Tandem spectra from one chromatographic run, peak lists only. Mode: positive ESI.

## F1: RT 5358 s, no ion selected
969.00 999, 998.00 999

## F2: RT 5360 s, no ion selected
968.00 999

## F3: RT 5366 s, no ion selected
1054.10 999

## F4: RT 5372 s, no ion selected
984.30 999

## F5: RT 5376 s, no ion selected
968.00 999

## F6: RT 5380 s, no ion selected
608.00 999, 968.50 500

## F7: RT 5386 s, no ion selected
819.20 999

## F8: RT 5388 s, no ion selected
994.40 999

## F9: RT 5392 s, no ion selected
652.40 999, 968.30 999

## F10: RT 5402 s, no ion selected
968.10 999, 968.70 999, 999.30 999

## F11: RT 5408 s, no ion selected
998.70 999, 1040.80 999

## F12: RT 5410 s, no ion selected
942.50 999, 967.60 999

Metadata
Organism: Homo sapiens
Acquired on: ABI Sciex 4000 QTrap
Method: reversed phase, PC detection
Material: cultured human fibroblasts
Sample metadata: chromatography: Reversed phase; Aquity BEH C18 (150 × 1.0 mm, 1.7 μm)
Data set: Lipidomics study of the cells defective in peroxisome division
